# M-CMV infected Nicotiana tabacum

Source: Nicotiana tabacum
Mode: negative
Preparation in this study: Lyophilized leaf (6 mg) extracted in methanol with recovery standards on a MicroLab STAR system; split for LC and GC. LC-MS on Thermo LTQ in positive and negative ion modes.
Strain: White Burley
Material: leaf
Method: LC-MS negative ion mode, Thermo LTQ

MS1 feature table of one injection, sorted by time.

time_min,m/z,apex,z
2.75,389.2,4.3e3,1
2.75,387.2,2.3e3,-
2.75,259.0,1.8e3,-
2.75,194.1,7.6e2,-
2.75,649.1,7.2e2,-
2.76,427.1,2.6e3,1
2.76,489.2,2.5e3,-
2.76,497.3,1.5e3,1
2.76,534.1,1.4e3,-
2.76,335.2,1.2e3,-
2.76,772.1,1.2e3,-
2.76,351.1,8.6e2,-
2.77,291.2,1.7e3,1
2.77,189.1,1.1e3,-
2.77,491.2,1.0e3,-
2.78,683.1,4.5e3,1
2.78,303.2,3.3e3,1
2.78,347.2,2.6e3,1
2.78,224.2,2.5e3,-
2.78,836.4,2.4e3,1
2.78,533.2,1.2e3,-
2.78,521.3,1.1e3,1
2.78,510.4,1.0e3,-
2.78,449.2,5.7e3,-
2.78,501.1,1.4e3,-
2.78,494.4,7.8e2,-
2.79,395.1,2.9e3,-
2.79,788.1,2.2e3,1
2.79,441.1,2.2e3,1
2.79,548.3,1.1e3,-
2.79,749.3,8.5e2,1
2.80,549.2,4.5e3,1
2.80,706.4,2.5e3,1
2.80,462.4,1.1e3,-
2.80,317.7,8.5e2,-
2.80,372.0,7.3e2,-
2.81,403.1,2.9e3,-
2.81,539.2,2.1e3,1
2.81,547.2,1.3e3,-
2.81,593.4,1.0e3,-
2.81,885.3,8.2e2,1
2.81,448.5,8.0e2,-
2.81,511.1,7.1e2,-
2.82,697.1,5.8e3,1
2.82,467.3,2.0e3,-
2.82,663.2,1.4e3,-
2.82,514.5,1.0e3,-
2.82,719.4,7.5e2,-
2.83,329.1,2.3e3,1
2.83,474.7,1.3e3,-
2.83,293.1,8.5e2,-
2.83,415.2,1.9e3,-
2.83,425.3,1.6e3,-
2.83,453.3,1.5e3,-
2.83,217.0,1.1e3,-
2.83,319.5,9.2e2,-
2.83,106.2,8.6e2,-
2.83,536.4,8.2e2,-
2.84,146.0,4.4e3,-
2.84,164.1,3.9e3,-
2.84,417.3,2.4e3,-
2.84,401.1,1.4e3,-
2.84,667.2,1.3e3,1
2.84,767.0,7.9e2,-
2.85,389.2,3.1e3,1
2.85,200.1,2.3e3,-
2.85,250.8,2.0e3,-
2.86,263.1,1.4e3,-
2.86,525.1,1.2e3,1
2.86,711.2,9.9e2,-
2.87,387.2,5.7e3,-
2.87,431.2,2.5e3,-
2.87,435.2,2.4e3,1
2.87,429.2,1.8e3,-
2.87,536.1,1.3e3,-
2.87,479.3,1.2e3,1
2.87,247.0,1.2e3,-
2.87,807.2,1.2e3,-
2.87,413.3,1.2e3,-
2.87,221.0,1.1e3,-
2.87,313.3,1.0e3,-
2.87,519.3,9.9e2,-
2.87,524.5,9.2e2,-
2.87,593.4,9.2e2,-
2.87,557.1,8.7e2,-
2.87,454.4,7.6e2,-
2.87,273.1,7.2e2,-
2.88,473.1,4.8e3,1
2.88,819.3,3.2e3,-
2.88,455.2,2.2e3,-
2.88,456.4,1.5e3,-
2.88,818.4,1.4e3,-
2.88,670.3,1.3e3,-
2.88,457.2,1.3e3,-
2.88,497.3,9.7e2,-
2.88,405.3,4.2e3,1
2.88,235.2,2.2e3,-
2.88,793.4,2.0e3,-
2.88,409.2,1.4e3,1
2.88,430.4,1.1e3,-
2.88,321.2,9.2e2,-
2.88,784.2,7.0e2,1
2.89,433.3,2.2e3,-
2.89,424.4,9.9e2,-
2.89,426.4,8.1e2,-
2.89,775.3,7.8e2,-
2.90,893.4,4.5e3,1
2.90,229.2,3.3e3,1
2.90,205.2,3.3e3,-
2.90,450.2,2.3e3,-
2.90,299.2,2.2e3,-
2.90,425.3,1.7e3,-
2.90,432.2,1.5e3,-
2.90,111.0,1.3e3,-
2.90,466.2,1.3e3,-
2.90,504.4,9.6e2,-
2.90,892.4,9.3e2,-
2.90,791.3,8.2e2,-
2.90,400.3,8.0e2,-
2.91,708.4,2.2e3,1
2.91,333.2,1.6e3,-
2.91,724.2,9.7e2,-
2.91,725.5,7.8e2,-
2.92,379.3,4.4e3,1
2.92,342.7,3.8e3,-
2.92,343.4,2.5e3,1
2.92,563.3,1.9e3,1
2.92,300.2,1.2e3,-
2.92,854.3,1.2e3,-
2.92,714.4,1.2e3,-
2.92,588.3,1.0e3,-
2.92,462.4,1.0e3,-
2.92,715.4,8.9e2,-
2.92,886.7,7.6e2,-
2.92,463.4,7.3e2,-
2.92,305.2,3.9e3,-
2.92,387.3,3.3e3,-
2.92,578.2,2.8e3,1
2.92,243.3,2.6e3,-
2.92,716.3,2.3e3,1
2.92,611.4,2.0e3,1
2.92,464.3,1.8e3,-
2.92,510.4,1.5e3,-
2.92,586.4,1.4e3,-
2.92,630.3,1.1e3,-
2.92,907.4,9.6e2,-
2.92,663.3,8.9e2,-
2.92,383.3,8.9e2,-
2.92,307.2,7.1e2,-
2.93,622.2,5.1e3,1
2.93,373.3,4.2e3,1
2.93,638.2,4.2e3,1
2.93,261.1,3.0e3,1
2.93,423.2,3.0e3,-
2.93,491.3,2.4e3,1
2.93,447.3,2.3e3,-
2.93,838.9,2.2e3,-
2.93,721.3,2.1e3,1
2.93,385.2,2.0e3,-
2.93,624.2,1.9e3,-
2.93,537.4,1.8e3,-
2.93,645.0,1.7e3,-
2.93,384.3,1.4e3,-
2.93,505.9,1.4e3,-
2.93,698.5,1.4e3,-
2.93,238.1,1.4e3,-
2.93,501.2,1.4e3,-
2.93,625.2,1.3e3,-
2.93,646.3,1.2e3,-
2.93,272.1,1.1e3,-
2.93,699.3,1.1e3,-
2.93,626.1,1.1e3,-
2.93,757.3,1.1e3,-
2.93,277.3,1.1e3,-
2.93,503.3,9.7e2,-
2.93,502.3,9.4e2,-
2.93,298.2,9.0e2,-
2.93,566.3,8.9e2,-
2.93,842.3,8.4e2,-
2.93,610.7,8.3e2,-
2.93,571.2,8.1e2,-
2.93,678.3,7.9e2,-
2.93,258.2,7.3e2,-
2.94,284.1,5.3e3,1
2.94,535.4,4.5e3,1
2.94,820.2,3.9e3,-
2.94,439.2,2.9e3,1
2.94,640.1,2.3e3,1
2.94,642.0,1.8e3,-
2.94,871.3,1.7e3,-
2.94,498.7,1.5e3,-
2.94,859.1,1.3e3,1
2.94,542.1,1.2e3,-
2.94,869.2,1.1e3,-
2.94,543.4,1.1e3,-
2.94,545.5,1.0e3,-
2.94,841.3,8.4e2,-
2.94,861.1,8.4e2,-
2.94,575.4,8.0e2,-
2.94,656.1,7.8e2,-
